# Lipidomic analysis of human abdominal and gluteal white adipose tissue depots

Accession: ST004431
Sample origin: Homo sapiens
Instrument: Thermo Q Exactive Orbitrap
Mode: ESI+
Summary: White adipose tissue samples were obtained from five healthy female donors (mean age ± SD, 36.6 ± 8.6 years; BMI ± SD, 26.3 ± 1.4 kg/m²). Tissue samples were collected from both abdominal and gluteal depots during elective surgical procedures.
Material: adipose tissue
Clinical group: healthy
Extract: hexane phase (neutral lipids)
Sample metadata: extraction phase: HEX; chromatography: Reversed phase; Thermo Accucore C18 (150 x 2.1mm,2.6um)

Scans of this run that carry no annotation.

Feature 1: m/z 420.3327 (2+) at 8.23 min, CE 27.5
80.9486 44
89.0604 37
90.9772 28
95.0861 25
135.1171 90
158.9642 29
191.1797 39
195.1230 100
216.9231 33
226.9515 25

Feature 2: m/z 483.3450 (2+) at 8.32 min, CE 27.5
89.0603 43
96.9638 8
133.0861 42
135.1170 18
149.1176 8
177.1120 11
191.1794 6
283.1751 6
357.1469 25
483.3445 100

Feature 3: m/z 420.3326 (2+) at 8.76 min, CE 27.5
71.0863 26
80.9485 34
89.0603 45
90.9771 29
135.1171 96
153.1276 26
158.9643 25
191.1798 41
195.1230 100
216.9228 36

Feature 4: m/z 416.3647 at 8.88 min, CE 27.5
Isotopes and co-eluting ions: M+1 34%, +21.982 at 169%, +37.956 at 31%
96.9646 4
150.0677 27
151.0755 76
152.0834 10
164.0835 5
164.9207 4
191.1068 35
210.1250 5
222.8792 4
416.3653 100

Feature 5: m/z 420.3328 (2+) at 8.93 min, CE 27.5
80.9486 43
89.0603 32
90.9772 38
133.0861 24
135.1171 88
158.9644 38
191.1796 48
195.1231 100
216.9231 57
226.9517 25

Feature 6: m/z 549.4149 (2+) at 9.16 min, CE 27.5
81.0706 9
89.0603 12
95.0861 7
133.0861 11
155.1432 11
355.2846 44
377.2667 30
383.3158 24
405.2979 15
549.4135 100

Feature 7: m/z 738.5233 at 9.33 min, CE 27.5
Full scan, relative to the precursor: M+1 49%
71.9360 4
81.0706 7
109.1017 4
439.3430 5
465.3585 6
479.2360 4
535.2990 5
591.3603 16
647.4232 100

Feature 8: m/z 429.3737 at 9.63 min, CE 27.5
57.0708 11
71.0863 12
85.1019 8
163.1120 20
165.0914 100
177.0913 11
191.1070 11
205.1227 12
219.1383 9
429.3736 14

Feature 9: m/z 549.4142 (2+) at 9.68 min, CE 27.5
81.0706 7
89.0604 16
95.0861 11
133.0862 17
155.1433 11
355.2846 41
377.2667 29
383.3162 18
405.2979 17
549.4135 100

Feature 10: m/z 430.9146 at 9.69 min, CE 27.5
90.9772 48
158.9643 54
164.0834 50
164.9205 4
165.0914 100
166.0943 18
205.1225 17
224.1412 6
226.9517 23
294.8784 5

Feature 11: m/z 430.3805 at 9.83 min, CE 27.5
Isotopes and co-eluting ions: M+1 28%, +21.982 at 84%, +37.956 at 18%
90.9773 90
158.9644 100
164.0836 44
165.0913 100
166.0945 14
205.1228 17
226.9518 53
294.8789 12
311.2953 12
430.3811 95

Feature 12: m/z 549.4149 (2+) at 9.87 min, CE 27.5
81.0704 10
89.0603 27
95.0861 13
133.0862 23
155.1430 11
355.2846 45
377.2669 30
383.3156 22
405.2984 15
549.4136 100

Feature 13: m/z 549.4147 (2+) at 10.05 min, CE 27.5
81.0706 15
89.0604 32
95.0862 15
96.9639 13
133.0862 29
355.2845 42
377.2668 32
383.3165 22
405.2982 19
549.4136 100

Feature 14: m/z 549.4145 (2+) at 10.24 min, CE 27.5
81.0706 19
85.1019 11
89.0604 34
95.0861 16
133.0862 35
355.2846 53
377.2664 34
383.3159 25
405.2978 17
549.4133 100

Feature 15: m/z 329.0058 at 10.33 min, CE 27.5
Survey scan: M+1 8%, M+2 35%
84.0815 12
98.9847 100
107.9673 13
129.0186 5
159.0419 29
174.9925 9

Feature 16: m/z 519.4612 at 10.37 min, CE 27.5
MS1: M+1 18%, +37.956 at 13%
57.0707 72
89.0603 87
95.0861 97
96.9625 100
96.9657 91
111.1172 58
143.0162 67
164.9206 56
299.0616 78
306.8512 71

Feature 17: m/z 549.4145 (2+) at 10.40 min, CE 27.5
81.0706 12
85.1018 10
89.0604 26
95.0861 17
133.0862 21
355.2845 45
377.2667 34
383.3160 20
405.2979 14
549.4133 100

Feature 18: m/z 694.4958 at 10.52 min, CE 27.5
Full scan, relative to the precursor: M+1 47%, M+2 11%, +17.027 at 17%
55.0295 6
439.2038 16
495.2669 100
551.3295 74
555.3242 10
607.3920 32
611.3869 10
663.4546 7
667.4496 6

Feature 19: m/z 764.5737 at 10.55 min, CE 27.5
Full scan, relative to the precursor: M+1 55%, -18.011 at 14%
102.1283 100

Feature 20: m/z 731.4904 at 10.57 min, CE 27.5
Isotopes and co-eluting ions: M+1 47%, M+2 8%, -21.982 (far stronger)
69.0455 100

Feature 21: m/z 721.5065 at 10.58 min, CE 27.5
58.0660 6
59.0613 100

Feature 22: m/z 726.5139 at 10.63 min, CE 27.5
95.0860 4
96.9647 6
685.4362 100

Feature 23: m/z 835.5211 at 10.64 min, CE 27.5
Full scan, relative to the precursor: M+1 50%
173.0787 100

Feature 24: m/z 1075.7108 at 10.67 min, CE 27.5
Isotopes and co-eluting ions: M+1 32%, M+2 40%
413.2667 20
685.4362 100
745.4939 5

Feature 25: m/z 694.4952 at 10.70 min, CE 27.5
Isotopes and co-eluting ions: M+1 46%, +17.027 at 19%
55.0295 6
439.2036 14
495.2667 100
551.3294 79
555.3240 11
607.3917 37
611.3866 11
663.4542 9
667.4492 7

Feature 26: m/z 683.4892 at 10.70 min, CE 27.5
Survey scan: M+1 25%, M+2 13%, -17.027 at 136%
441.2104 15
496.2698 36
497.2731 100
498.2762 99
552.3322 15
553.3358 62
554.3388 98
609.3973 15
610.4013 50
614.3953 17

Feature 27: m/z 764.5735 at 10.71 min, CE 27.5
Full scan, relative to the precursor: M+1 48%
102.1283 100

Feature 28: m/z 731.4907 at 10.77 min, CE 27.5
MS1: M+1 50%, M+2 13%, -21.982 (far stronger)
69.0455 100

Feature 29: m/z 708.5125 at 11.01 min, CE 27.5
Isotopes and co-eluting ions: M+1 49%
55.0295 5
439.2037 15
495.2667 100
551.3293 85
555.3242 11
607.3917 39
611.3866 12
663.4540 8
667.4491 7

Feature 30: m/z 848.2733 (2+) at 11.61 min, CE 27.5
285.0101 26
299.0621 39
355.0703 100
359.0287 50
415.1282 23
419.0866 13
429.0893 15
549.4886 37
575.5041 23
577.5198 17

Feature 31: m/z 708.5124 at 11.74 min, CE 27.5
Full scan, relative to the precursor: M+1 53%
55.0296 4
300.8961 6
439.2039 11
495.2668 100
551.3293 82
555.3232 10
607.3920 40
611.3878 12
663.4534 8
667.4506 8

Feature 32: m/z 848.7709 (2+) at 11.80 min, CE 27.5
121.1016 6
135.1170 7
265.2531 12
299.0621 7
355.0703 15
359.0285 7
549.4884 100
575.5040 68
577.5195 50
603.5348 17

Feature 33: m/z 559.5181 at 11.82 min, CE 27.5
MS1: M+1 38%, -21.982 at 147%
559.4282 1
559.4462 1
559.5184 100
559.5909 1
559.6088 1

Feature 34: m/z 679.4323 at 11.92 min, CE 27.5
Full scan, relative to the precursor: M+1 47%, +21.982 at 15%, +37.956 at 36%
399.1182 6
455.1812 31
511.2441 100

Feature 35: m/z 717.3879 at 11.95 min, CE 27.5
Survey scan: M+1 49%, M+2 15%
60.0837 18
63.0567 16
89.0601 23
96.9636 100
97.8956 16
122.9978 17
154.0583 15
164.9209 19
232.9078 16
258.9637 16

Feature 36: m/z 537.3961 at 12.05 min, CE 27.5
281.2955 27
282.2795 100
299.3060 26
537.3958 26

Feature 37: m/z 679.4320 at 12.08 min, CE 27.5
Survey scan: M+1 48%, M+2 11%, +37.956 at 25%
399.1184 6
455.1811 28
511.2443 100

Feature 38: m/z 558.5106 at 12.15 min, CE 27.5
57.0707 36
71.0863 26
85.1018 21
89.0602 28
133.0863 22
218.9201 18
226.9514 21
285.2427 100
313.2739 85
523.4727 38

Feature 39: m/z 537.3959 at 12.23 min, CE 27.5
281.2956 26
282.2796 100
299.3062 25
537.3959 44

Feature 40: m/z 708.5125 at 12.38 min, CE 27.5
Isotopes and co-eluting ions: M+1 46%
232.8971 4
300.8961 7
439.2031 17
495.2666 100
551.3294 76
555.3231 8
607.3919 40
611.3875 13
663.4551 7
667.4504 5

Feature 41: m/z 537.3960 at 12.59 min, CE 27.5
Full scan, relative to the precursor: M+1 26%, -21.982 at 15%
96.9633 5
281.2954 24
282.2794 100
299.3061 23
537.3957 62

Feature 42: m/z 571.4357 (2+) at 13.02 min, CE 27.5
85.1017 15
87.0447 11
89.0604 89
96.9653 27
133.0862 100
134.0896 20
149.1173 12
164.9207 25
177.1128 25
513.0944 18

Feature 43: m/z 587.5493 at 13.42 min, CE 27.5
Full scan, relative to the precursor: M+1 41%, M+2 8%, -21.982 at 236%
587.4526 1
587.4724 1
587.5499 100
587.6476 1

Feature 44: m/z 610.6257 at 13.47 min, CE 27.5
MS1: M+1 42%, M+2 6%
91.0579 17
281.2953 44
282.2794 100
285.0098 13
299.3060 47
309.3266 40
310.3106 98
327.3373 52
355.0702 28
565.5671 17

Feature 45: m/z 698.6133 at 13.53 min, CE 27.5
91.0580 17
167.0557 40
209.1027 16
221.0844 17
225.0432 70
239.0953 100
281.1422 15
285.1008 12
295.1035 15
299.0621 45

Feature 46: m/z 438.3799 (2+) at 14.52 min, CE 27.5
65.7990 25
80.9485 42
89.0603 83
90.9773 30
107.9673 34
133.0862 100
158.9643 20
177.1123 23
216.9232 38
239.1491 85

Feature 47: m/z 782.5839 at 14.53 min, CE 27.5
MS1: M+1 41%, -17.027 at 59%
81.0705 4
83.0498 10
95.0860 5
109.1016 5
260.9927 100
279.0028 4
321.0501 58

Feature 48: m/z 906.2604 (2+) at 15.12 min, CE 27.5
167.0557 22
225.0432 34
239.0953 67
285.0101 24
299.0621 63
355.0703 86
359.0288 100
415.1280 23
419.0865 24
429.0894 46

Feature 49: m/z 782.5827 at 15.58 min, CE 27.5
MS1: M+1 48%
83.0498 8
260.9927 100
279.0034 6
321.0502 55

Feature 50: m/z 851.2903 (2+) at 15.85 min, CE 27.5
167.0558 26
225.0432 31
227.0397 28
239.0952 62
240.0954 31
241.0915 38
551.5036 56
552.5073 33
577.5198 100
578.5231 78

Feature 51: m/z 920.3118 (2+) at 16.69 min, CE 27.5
149.0451 10
167.0557 24
209.1026 12
221.0845 18
225.0431 58
239.0951 100
281.1422 16
295.1035 23
299.0620 45
369.1222 13

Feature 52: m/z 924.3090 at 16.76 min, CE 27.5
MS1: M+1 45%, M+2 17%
91.0580 27
167.0557 49
225.0432 63
226.0427 24
227.0397 34
239.0953 100
240.0952 39
241.0914 46
299.0620 30
301.0584 24

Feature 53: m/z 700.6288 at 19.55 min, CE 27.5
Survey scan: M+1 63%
55.0187 31
73.0291 22
89.0061 23
107.0166 7
115.0216 32
143.0164 100
161.0269 10
203.0739 14

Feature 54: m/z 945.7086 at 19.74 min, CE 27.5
90.0920 15
575.5043 11
597.4860 16
599.5040 6
621.4862 12
877.7264 100

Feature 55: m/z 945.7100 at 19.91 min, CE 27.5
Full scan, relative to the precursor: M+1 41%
90.0920 10
595.4705 6
597.4862 7
599.5029 11
621.4858 12
877.7266 100

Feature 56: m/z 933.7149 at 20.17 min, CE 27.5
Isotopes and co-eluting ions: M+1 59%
81.0711 11
83.0867 9
90.0926 9
95.0867 12
109.1024 7
313.2527 12
583.4703 7
585.4862 8
623.5016 7
865.7262 100

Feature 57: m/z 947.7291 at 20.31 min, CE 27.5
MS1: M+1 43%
90.0920 9
575.5043 13
597.4864 20
603.5359 6
625.5177 8
879.7425 100

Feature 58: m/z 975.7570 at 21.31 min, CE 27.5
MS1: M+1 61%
90.0914 11
100.8635 6
603.5353 20
625.5172 29
907.7734 100

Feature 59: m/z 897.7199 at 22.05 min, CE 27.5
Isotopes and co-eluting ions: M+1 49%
81.0695 5
90.0908 10
95.0849 6
551.5041 19
573.4861 22
592.5388 5
593.5431 6
614.5205 6
615.5248 6
829.7264 100

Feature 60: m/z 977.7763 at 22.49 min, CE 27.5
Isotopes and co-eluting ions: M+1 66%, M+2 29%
90.0919 10
101.0880 4
577.5197 5
599.5016 7
605.5510 7
627.5328 10
631.5666 5
653.5485 8
909.7893 100

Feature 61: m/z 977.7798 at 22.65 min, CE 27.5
90.0919 20
101.0879 4
603.5354 7
605.5509 13
625.5170 11
627.5328 16
909.7889 100

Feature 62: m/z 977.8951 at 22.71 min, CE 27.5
90.0920 16
101.0880 4
603.5355 7
605.5512 12
625.5173 12
627.5330 17
909.7894 100

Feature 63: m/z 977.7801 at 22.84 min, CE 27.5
90.0920 13
603.5355 8
605.5508 12
625.5173 11
627.5329 16
909.7888 100

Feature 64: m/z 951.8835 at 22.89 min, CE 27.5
90.0919 15
577.5196 8
579.5353 6
599.5015 11
601.5170 7
605.5510 7
627.5329 10
883.7734 100

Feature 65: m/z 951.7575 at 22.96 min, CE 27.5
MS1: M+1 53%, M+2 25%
90.0919 12
577.5194 8
579.5353 6
599.5014 12
601.5170 8
605.5507 8
627.5325 10
883.7733 100

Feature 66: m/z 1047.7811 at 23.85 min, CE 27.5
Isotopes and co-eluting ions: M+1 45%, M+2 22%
605.5513 12
607.5674 5
627.5333 17
629.5496 6
911.8051 100

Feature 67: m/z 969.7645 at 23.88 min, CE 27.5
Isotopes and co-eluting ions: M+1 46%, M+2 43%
80.9485 100
605.5509 6
627.5329 10
911.8046 64

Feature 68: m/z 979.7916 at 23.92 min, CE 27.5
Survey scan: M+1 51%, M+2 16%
90.0919 10
605.5509 13
607.5665 5
627.5330 19
629.5484 7
911.8053 100

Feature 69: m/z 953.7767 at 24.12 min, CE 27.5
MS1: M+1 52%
90.0924 13
579.5352 15
601.5171 17
607.5663 8
629.5483 10
885.7887 100

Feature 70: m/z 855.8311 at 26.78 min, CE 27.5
98.9847 100
159.0419 32
577.5193 7
599.5015 7

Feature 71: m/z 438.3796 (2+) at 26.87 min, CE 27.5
80.9485 32
89.0603 78
90.9772 22
107.9671 22
133.0862 100
151.0967 14
158.9642 20
177.1123 18
216.9228 29
239.1490 81

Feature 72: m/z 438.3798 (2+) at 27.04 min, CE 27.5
80.9485 27
89.0603 87
90.9772 25
107.9673 18
133.0862 100
149.1176 14
158.9643 13
177.1123 18
216.9228 23
239.1491 90

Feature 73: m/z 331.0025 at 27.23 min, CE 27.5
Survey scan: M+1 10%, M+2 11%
80.9485 6
98.9847 100
159.0419 26
176.9895 8

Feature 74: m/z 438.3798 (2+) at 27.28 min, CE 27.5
80.9485 31
89.0603 85
90.9772 22
107.9672 22
133.0862 100
151.0965 12
158.9643 20
177.1123 23
216.9228 26
239.1491 85

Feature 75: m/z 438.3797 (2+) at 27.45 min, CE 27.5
80.9485 34
89.0603 87
90.9772 22
96.9655 14
107.9673 20
133.0862 100
158.9643 19
177.1122 19
216.9232 25
239.1492 80

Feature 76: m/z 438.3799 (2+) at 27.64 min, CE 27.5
80.9485 29
89.0603 74
90.9771 16
96.9638 19
107.9673 19
133.0862 100
158.9644 16
177.1124 20
216.9229 25
239.1491 76

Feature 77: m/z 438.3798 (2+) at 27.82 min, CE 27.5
80.9485 33
89.0603 71
90.9772 22
107.9674 19
133.0862 100
149.1174 13
158.9643 22
177.1123 18
216.9229 24
239.1492 92

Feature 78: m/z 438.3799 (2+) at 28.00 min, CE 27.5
65.9311 17
80.9485 29
89.0603 76
90.9772 23
107.9673 18
133.0862 100
158.9643 19
177.1124 17
216.9229 27
239.1491 77

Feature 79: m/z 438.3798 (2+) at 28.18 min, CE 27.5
66.0465 16
80.9485 40
89.0603 88
90.9773 29
107.9672 21
133.0862 100
158.9644 16
177.1125 19
216.9231 32
239.1492 85

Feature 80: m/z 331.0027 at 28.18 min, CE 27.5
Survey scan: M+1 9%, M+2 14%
80.9486 4
96.9648 5
98.9848 100
159.0419 30
176.9896 8

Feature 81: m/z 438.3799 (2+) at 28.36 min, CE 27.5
80.9486 42
89.0604 87
90.9772 24
96.9654 15
107.9673 29
133.0862 100
158.9644 19
177.1125 20
216.9232 26
239.1494 85

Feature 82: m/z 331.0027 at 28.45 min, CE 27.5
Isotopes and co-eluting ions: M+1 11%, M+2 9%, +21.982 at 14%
80.9485 6
98.9848 100
159.0420 28
174.9925 5
176.9894 8

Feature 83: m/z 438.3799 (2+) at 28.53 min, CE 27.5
65.6229 28
80.9485 32
89.0604 90
90.9772 27
107.9673 23
133.0863 100
158.9643 25
177.1125 19
216.9231 40
239.1493 90

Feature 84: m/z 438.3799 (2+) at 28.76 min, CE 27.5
80.9485 37
89.0603 85
90.9772 31
107.9673 27
133.0862 100
151.0967 16
158.9643 24
177.1122 20
216.9229 34
239.1492 82

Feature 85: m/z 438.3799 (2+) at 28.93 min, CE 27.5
65.5527 21
80.9485 37
89.0603 74
90.9772 31
107.9673 22
133.0862 100
158.9642 24
177.1124 15
216.9230 35
239.1492 87

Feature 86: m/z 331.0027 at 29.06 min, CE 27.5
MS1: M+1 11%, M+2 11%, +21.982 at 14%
80.9485 7
98.9847 100
159.0420 28
174.9925 6
176.9894 10

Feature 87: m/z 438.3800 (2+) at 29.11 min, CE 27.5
80.9485 39
89.0603 74
90.9772 32
96.9627 12
107.9673 26
133.0862 100
158.9644 19
177.1124 19
216.9230 39
239.1493 81

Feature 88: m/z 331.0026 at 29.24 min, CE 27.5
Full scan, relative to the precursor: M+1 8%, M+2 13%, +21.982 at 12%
80.9486 4
96.9649 6
98.9847 100
159.0419 29
174.9925 6
176.9895 8

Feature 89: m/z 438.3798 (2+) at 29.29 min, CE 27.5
80.9486 42
89.0604 84
90.9772 36
107.9673 28
133.0862 100
149.1175 13
158.9643 25
177.1124 20
216.9230 38
239.1492 83

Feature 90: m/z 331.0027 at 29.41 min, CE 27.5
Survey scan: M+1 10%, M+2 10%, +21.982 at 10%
80.9485 6
98.9847 100
159.0420 28
174.9926 6
176.9895 9

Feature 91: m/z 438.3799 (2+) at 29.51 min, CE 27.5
80.9485 40
89.0604 77
90.9772 30
96.9649 15
107.9673 23
133.0862 100
158.9643 25
177.1125 16
216.9231 33
239.1492 76

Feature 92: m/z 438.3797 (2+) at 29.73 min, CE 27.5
80.9485 40
89.0603 80
90.9771 29
107.9672 25
133.0861 100
149.1174 12
158.9641 20
177.1124 19
216.9229 34
239.1491 81

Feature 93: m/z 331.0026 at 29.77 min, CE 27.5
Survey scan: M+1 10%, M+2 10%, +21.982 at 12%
80.9486 4
96.9644 5
98.9847 100
159.0419 26
174.9928 5
176.9894 10

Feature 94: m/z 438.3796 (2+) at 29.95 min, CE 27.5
66.0491 14
80.9486 39
89.0603 82
90.9773 32
107.9673 26
133.0862 100
158.9644 27
177.1125 17
216.9230 28
239.1492 75

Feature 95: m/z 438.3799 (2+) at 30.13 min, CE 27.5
80.9485 36
89.0603 83
90.9773 36
107.9674 21
133.0862 100
149.1175 15
158.9644 22
177.1124 19
216.9232 37
239.1493 77

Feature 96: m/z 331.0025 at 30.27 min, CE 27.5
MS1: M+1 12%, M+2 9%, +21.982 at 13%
80.9485 6
98.9847 100
159.0419 28
174.9923 4
176.9894 9

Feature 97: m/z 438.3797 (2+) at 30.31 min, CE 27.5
80.9485 35
89.0603 73
90.9772 32
107.9672 28
133.0862 100
149.1176 15
158.9643 22
177.1125 17
216.9229 39
239.1492 78

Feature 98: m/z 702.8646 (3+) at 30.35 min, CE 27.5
158.9644 13
226.9518 100
294.9390 6
362.9266 16

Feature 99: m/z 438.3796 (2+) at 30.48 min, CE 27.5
80.9485 43
89.0603 83
90.9772 34
107.9672 25
133.0861 100
149.1173 15
158.9642 20
177.1122 20
216.9228 41
239.1490 78

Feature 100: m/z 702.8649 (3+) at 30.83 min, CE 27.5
158.9644 12
226.9518 100
294.9394 6
362.9268 17
